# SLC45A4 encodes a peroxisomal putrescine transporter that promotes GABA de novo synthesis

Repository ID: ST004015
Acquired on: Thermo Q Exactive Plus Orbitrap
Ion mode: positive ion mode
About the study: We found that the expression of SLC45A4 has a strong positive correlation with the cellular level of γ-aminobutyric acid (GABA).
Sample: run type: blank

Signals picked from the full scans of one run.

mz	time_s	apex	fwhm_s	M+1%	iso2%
251.046	607	2.3e4	30	-	-
398.895	607	2.2e4	5	-	-
200.164	607	2.1e4	11	-	-
182.139	607	2.2e4	14	-	-
114.055	608	2.3e4	20	-	-
85.042	608	2.1e4	5	-	-
358.200	608	2.5e4	78	-	-
165.091	608	2.5e4	75	-	-
169.126	608	2.4e4	128	-	-
154.122	608	2.2e4	48	-	-
227.211	608	2.1e4	4	-	-
340.996	609	2.3e4	19	-	-
296.206	610	2.1e4	65	-	-
270.279	610	2.1e4	5	-	-
380.254	610	2.1e4	10	-	-
301.212	610	2.8e4	205	-	-
273.960	610	2.2e4	3	-	-
125.107	610	2.1e4	14	-	-
75.100	611	2.2e4	13	-	-
101.079	612	2.2e4	96	-	-
204.913	612	3.3e4	87	-	-
220.970	612	2.1e4	4	-	-
169.122	612	2.1e4	29	-	-
230.175	614	2.2e4	7	-	-
309.282	614	2.5e4	378	-	-
249.001	615	2.0e4	6	-	-
91.055	616	2.7e4	38	-	-
187.107	616	2.0e4	20	-	-
162.091	616	2.5e4	69	-	-
85.042	616	2.3e4	7	-	-
326.935	616	2.2e4	8	-	-
267.195	616	2.1e4	20	-	-
202.144	616	2.4e4	77	-	-
180.102	617	2.5e4	116	-	-
374.062	617	2.3e4	11	-	-
324.237	617	2.3e4	8	-	-
408.938	618	2.1e4	10	-	-
130.097	618	2.0e4	7	-	-
167.118	618	2.2e4	8	-	-
323.189	618	2.1e4	14	-	-
368.264	619	2.4e4	215	-	-
211.173	619	2.2e4	29	-	-
102.034	619	2.9e4	43	-	-
237.169	619	2.6e4	372	-	-
310.201	619	2.5e4	84	-	-
85.042	619	2.3e4	4	-	-
445.382	619	2.1e4	6	-	-
239.665	620	2.5e4	15	-	-
177.007	621	2.1e4	7	-	-
218.154	621	2.2e4	6	-	-
186.185	622	2.2e4	95	-	-
392.906	622	2.2e4	16	-	-
204.123	623	2.1e4	21	-	-
362.901	623	2.9e4	82	-	-
398.895	623	2.3e4	13	-	-
480.898	624	2.1e4	9	-	-
184.097	624	2.4e4	112	-	-
109.101	624	2.1e4	31	-	-
114.055	625	2.3e4	5	-	-
85.042	625	2.0e4	2	-	-
278.131	626	2.7e4	189	-	-
342.877	626	2.1e4	6	-	-
85.042	627	2.4e4	2	-	-
118.069	627	2.2e4	24	-	-
101.116	632	2.8e4	241	-	-
138.055	632	2.4e4	57	-	-
218.138	632	2.1e4	20	-	-
128.082	633	2.3e4	100	-	-
342.877	633	2.2e4	19	-	-
85.042	634	2.5e4	3	-	-
330.008	635	2.1e4	3	-	-
239.665	636	2.4e4	29	-	-
95.086	636	2.0e4	18	-	-
85.042	636	2.1e4	3	-	-
85.042	638	2.1e4	6	-	-
130.097	639	2.1e4	42	-	-
246.170	640	2.2e4	12	-	-
224.128	641	2.1e4	11	-	-
229.198	642	2.4e4	14	-	-
85.042	643	2.1e4	4	-	-
179.994	643	2.0e4	5	-	-
324.237	643	2.2e4	14	-	-
182.139	643	2.1e4	26	-	-
187.107	643	2.0e4	42	-	-
85.042	647	2.1e4	4	-	-
84.064	648	2.2e4	3	-	-
388.253	648	2.1e4	37	-	-
411.009	649	2.1e4	16	-	-
114.055	649	2.2e4	27	-	-
299.110	649	2.1e4	20	-	-
155.118	650	2.3e4	117	-	-
358.200	650	2.1e4	23	-	-
101.108	650	2.2e4	10	-	-
179.994	650	2.1e4	19	-	-
91.055	651	2.4e4	14	-	-
340.996	651	2.9e4	112	-	-
274.910	652	2.4e4	10	-	-
84.064	653	2.1e4	15	-	-
204.995	655	2.2e4	71	-	-
85.042	656	2.3e4	7	-	-
249.001	658	2.1e4	41	-	-
297.007	659	2.8e4	97	-	-
322.990	659	2.5e4	103	-	-
229.198	659	2.1e4	37	-	-
85.041	660	2.1e4	4	-	-
542.965	661	2.0e4	10	-	-
339.970	661	2.2e4	47	-	-
102.034	661	2.1e4	5	-	-
85.041	662	2.1e4	4	-	-
429.962	663	2.1e4	14	-	-
286.201	663	2.2e4	49	-	-
362.928	664	3.1e4	182	-	-
117.114	664	3.9e4	151	-	-
85.042	665	2.3e4	4	-	-
322.258	665	2.1e4	3	-	-
213.970	665	2.0e4	21	-	-
238.937	667	4.4e4	252	-	-
186.185	667	2.2e4	73	-	-
421.973	668	2.5e4	63	-	-
249.001	668	2.3e4	50	-	-
91.055	668	2.2e4	7	-	-
367.237	668	2.1e4	21	-	-
85.042	669	2.2e4	2	-	-
154.122	669	2.2e4	34	-	-
237.978	669	2.1e4	51	-	-
85.042	672	2.2e4	9	-	-
324.237	672	2.1e4	31	-	-
337.983	672	3.3e4	161	-	-
179.994	672	2.1e4	16	-	-
165.091	674	2.2e4	25	-	-
91.055	674	2.6e4	6	-	-
214.180	674	2.4e4	126	-	-
296.206	674	2.2e4	111	-	-
204.995	675	2.2e4	14	-	-
183.061	676	2.2e4	44	-	-
133.076	677	2.1e4	4	-	-
162.009	677	2.2e4	13	-	-
239.665	678	2.3e4	9	-	-
305.948	679	3.3e4	159	-	-
125.107	679	2.0e4	16	-	-
119.126	680	2.1e4	20	-	-
429.962	680	2.4e4	95	-	-
85.042	680	2.4e4	8	-	-
302.243	680	2.2e4	30	-	-
279.093	684	2.1e4	7	-	-
445.383	684	3.7e4	157	-	-
75.100	685	2.4e4	71	-	-
84.064	685	2.0e4	4	-	-
91.054	685	2.1e4	4	-	-
109.101	686	2.2e4	22	-	-
342.877	686	2.2e4	61	-	-
101.079	687	2.2e4	15	-	-
137.025	689	2.2e4	65	-	-
85.041	690	2.2e4	6	-	-
266.174	691	2.1e4	66	-	-
95.061	691	2.8e4	573	-	-
337.898	692	3.9e4	26	-	-
91.055	693	2.1e4	10	-	-
155.118	693	2.1e4	51	-	-
330.008	693	2.1e4	19	-	-
85.042	694	2.3e4	7	-	-
120.089	694	2.2e4	8	-	-
273.253	695	2.1e4	13	-	-
164.930	696	2.2e4	27	-	-
180.102	696	2.1e4	45	-	-
388.253	696	2.1e4	37	-	-
367.237	697	2.1e4	15	-	-
154.122	700	2.2e4	13	-	-
253.923	700	2.3e4	72	-	-
296.170	700	2.2e4	3	-	-
91.055	700	2.1e4	6	-	-
310.201	701	2.5e4	41	-	-
239.665	703	2.2e4	6	-	-
169.126	705	2.2e4	16	-	-
125.107	705	2.2e4	5	-	-
179.994	705	2.3e4	16	-	-
183.102	705	2.1e4	50	-	-
224.128	706	2.3e4	90	-	-
165.091	708	2.1e4	59	-	-
152.070	708	2.1e4	38	-	-
154.122	709	2.4e4	15	-	-
101.108	711	2.3e4	8	-	-
197.960	711	2.1e4	26	-	-
358.918	711	2.4e4	30	-	-
347.959	712	3.7e4	181	-	-
229.235	712	2.4e4	111	-	-
118.069	712	2.1e4	25	-	-
299.110	712	2.7e4	98	-	-
413.265	712	2.2e4	6	-	-
402.210	713	3.2e4	160	-	-
182.139	713	2.2e4	59	-	-
416.867	717	2.1e4	10	-	-
295.934	718	2.2e4	23	-	-
209.153	718	2.3e4	63	-	-
342.238	718	2.8e4	151	-	-
85.042	720	2.2e4	5	-	-
91.055	720	2.0e4	8	-	-
266.196	721	3.0e4	229	-	-
169.126	722	2.1e4	14	-	-
416.867	723	2.1e4	20	-	-
474.909	724	2.1e4	24	-	-
156.077	724	2.1e4	7	-	-
85.042	724	2.2e4	2	-	-
286.248	725	3.4e4	159	-	-
229.962	725	3.4e4	129	-	-
142.948	725	2.5e4	95	-	-
85.042	725	2.2e4	6	-	-
186.912	725	2.1e4	7	-	-
249.001	726	2.1e4	15	-	-
340.996	727	2.2e4	12	-	-
213.931	727	2.3e4	53	-	-
84.064	727	2.1e4	24	-	-
326.935	728	4.4e4	120	-	-
129.957	728	2.3e4	74	-	-
310.903	728	2.0e4	8	-	-
91.055	728	2.1e4	18	-	-
337.104	729	4.3e4	195	-	-
224.881	730	3.0e4	92	-	-
266.174	732	2.2e4	26	-	-
204.016	732	2.1e4	5	-	-
373.175	732	4.1e4	156	-	-
157.083	733	3.8e4	116	-	-
358.918	734	2.2e4	18	-	-
233.078	736	4.4e4	353	-	-
105.043	736	2.4e4	87	-	-
220.970	738	2.5e4	149	-	-
367.237	738	2.1e4	18	-	-
304.007	738	3.0e4	185	-	-
365.135	739	4.0e4	240	-	-
85.042	739	2.3e4	12	-	-
128.082	739	2.2e4	47	-	-
154.122	740	2.1e4	25	-	-
101.108	740	2.1e4	4	-	-
85.042	742	2.5e4	4	-	-
197.960	744	2.2e4	21	-	-
342.878	745	2.1e4	12	-	-
248.004	745	2.1e4	4	-	-
85.042	746	2.7e4	6	-	-
239.665	746	2.4e4	15	-	-
173.078	750	4.2e4	109	-	-
302.243	750	2.2e4	58	-	-
188.117	751	2.3e4	14	-	-
123.085	751	2.1e4	18	-	-
102.034	751	2.9e4	126	-	-
169.122	751	2.0e4	5	-	-
80.050	752	2.7e4	312	-	-
137.025	754	2.2e4	26	-	-
330.008	754	2.2e4	88	-	-
474.909	755	2.1e4	35	-	-
130.123	755	2.1e4	23	-	-
339.970	756	2.2e4	7	-	-
169.126	757	2.3e4	124	-	-
187.107	758	2.4e4	26	-	-
139.018	758	2.7e4	144	-	-
91.054	758	2.1e4	2	-	-
388.253	759	2.1e4	10	-	-
297.007	760	2.2e4	40	-	-
125.107	760	2.1e4	13	-	-
584.976	761	3.4e4	52	-	-
421.973	761	2.8e4	80	-	-
340.996	761	2.6e4	45	-	-
182.138	761	2.2e4	5	-	-
322.990	761	2.6e4	44	-	-
85.042	761	2.4e4	13	-	-
183.032	762	2.1e4	43	-	-
119.126	763	2.3e4	99	-	-
183.061	763	2.2e4	44	-	-
159.016	764	2.3e4	33	-	-
223.058	764	2.9e4	183	-	-
204.123	765	2.0e4	12	-	-
130.097	765	2.6e4	232	-	-
85.042	766	2.2e4	3	-	-
118.069	766	2.1e4	14	-	-
143.118	766	2.1e4	28	-	-
345.987	767	4.1e4	131	-	-
286.201	767	2.1e4	29	-	-
239.665	768	2.8e4	69	-	-
85.042	768	2.2e4	3	-	-
360.958	768	4.1e4	143	-	-
202.056	768	2.8e4	41	-	-
237.978	768	2.1e4	43	-	-
526.934	769	3.2e4	136	-	-
204.016	769	3.2e4	49	-	-
91.055	769	2.2e4	8	-	-
177.007	769	4.1e4	45	-	-
444.931	770	3.4e4	179	-	-
542.965	770	3.1e4	120	-	-
240.999	771	3.7e4	47	-	-
266.974	771	3.6e4	260	-	-
167.169	771	3.9e4	46	-	-
442.961	771	3.6e4	79	-	-
303.977	771	2.4e4	117	-	-
159.185	772	2.5e4	39	-	-
175.001	773	2.3e4	33	-	-
337.983	774	2.3e4	10	-	-
107.120	774	2.2e4	9	-	-
265.176	775	2.2e4	48	-	-
318.947	775	3.7e4	330	-	-
302.243	776	2.1e4	6	-	-
323.002	777	3.6e4	63	-	-
339.970	778	2.3e4	23	-	-
85.042	779	2.1e4	5	-	-
97.992	779	2.1e4	39	-	-
91.054	779	2.3e4	4	-	-
235.117	779	2.3e4	4	-	-
249.001	780	2.4e4	55	-	-
116.986	780	2.8e4	50	-	-
232.657	781	2.6e4	31	-	-
248.004	781	2.0e4	5	-	-
73.077	782	2.9e4	220	-	-
204.123	782	2.3e4	39	-	-
85.041	783	2.6e4	11	-	-
508.990	784	2.2e4	47	-	-
342.877	784	2.3e4	32	-	-
112.087	785	4.7e4	430	-	-
266.196	785	2.1e4	15	-	-
152.070	785	2.2e4	71	-	-
76.076	786	2.2e4	34	-	-
91.054	786	2.2e4	2	-	-
91.441	787	3.2e4	32	-	-
138.055	787	2.2e4	61	-	-
155.118	789	2.3e4	49	-	-
188.117	789	2.3e4	7	-	-
268.998	789	2.1e4	16	-	-
141.102	789	2.0e4	4	-	-
125.107	791	2.1e4	45	-	-
116.126	793	2.6e4	76	-	-
98.097	793	2.0e4	20	-	-
85.042	793	2.4e4	8	-	-
209.153	794	2.2e4	15	-	-
224.128	795	2.4e4	77	-	-
169.122	795	2.2e4	10	-	-
260.001	796	3.2e4	32	-	-
156.948	796	3.4e4	58	-	-
112.076	796	2.4e4	142	-	-
229.198	796	2.1e4	4	-	-
284.869	797	4.4e4	18	-	-
229.235	798	2.2e4	66	-	-
147.080	798	2.1e4	59	-	-
306.851	799	2.8e4	18	-	-
158.912	799	2.3e4	6	-	-
362.901	799	3.9e4	21	-	-
183.965	799	3.3e4	20	-	-
262.897	799	2.6e4	40	-	-
235.117	799	2.2e4	23	-	-
164.092	799	2.1e4	32	-	-
346.870	800	2.4e4	19	-	-
218.974	800	3.9e4	39	-	-
112.095	800	2.8e4	95	-	-
404.911	800	2.7e4	17	-	-
266.174	800	2.3e4	79	-	-
91.054	801	2.4e4	4	-	-
374.062	801	2.3e4	74	-	-
114.055	802	2.5e4	159	-	-
180.894	803	4.1e4	28	-	-
203.091	803	2.4e4	151	-	-
324.237	803	2.2e4	16	-	-
270.884	805	3.5e4	24	-	-
85.042	806	2.2e4	5	-	-
120.089	806	2.0e4	5	-	-
344.243	807	2.1e4	22	-	-
95.086	807	2.1e4	123	-	-
304.008	809	2.2e4	69	-	-
147.076	809	2.1e4	51	-	-
437.345	809	2.2e4	46	-	-
123.085	809	2.5e4	122	-	-
228.123	809	2.2e4	26	-	-
130.123	809	2.0e4	48	-	-
180.109	810	2.1e4	10	-	-
128.082	811	2.4e4	46	-	-
295.934	811	2.1e4	17	-	-
198.112	812	2.2e4	45	-	-
268.915	813	2.2e4	8	-	-
118.069	815	2.1e4	41	-	-
85.042	815	2.9e4	6	-	-
85.041	816	2.1e4	2	-	-
330.008	817	2.0e4	24	-	-
344.243	819	2.0e4	13	-	-
91.055	820	2.6e4	27	-	-
180.109	821	2.2e4	4	-	-
152.070	821	2.2e4	18	-	-
248.185	822	2.1e4	45	-	-
169.122	822	2.1e4	79	-	-
225.109	824	2.1e4	14	-	-
254.175	824	2.0e4	4	-	-
172.169	825	2.6e4	403	-	-
230.139	826	2.1e4	3	-	-
85.042	826	2.3e4	2	-	-
229.198	826	2.4e4	38	-	-
235.117	827	2.5e4	19	-	-
278.131	828	2.3e4	49	-	-
304.284	830	2.6e4	363	-	-
262.888	830	2.4e4	16	-	-
85.042	830	2.4e4	4	-	-
273.253	830	2.4e4	110	-	-
324.237	830	2.0e4	7	-	-
182.026	830	2.0e4	23	-	-
154.122	830	2.6e4	156	-	-
344.242	830	2.4e4	19	-	-
230.175	830	2.3e4	3	-	-
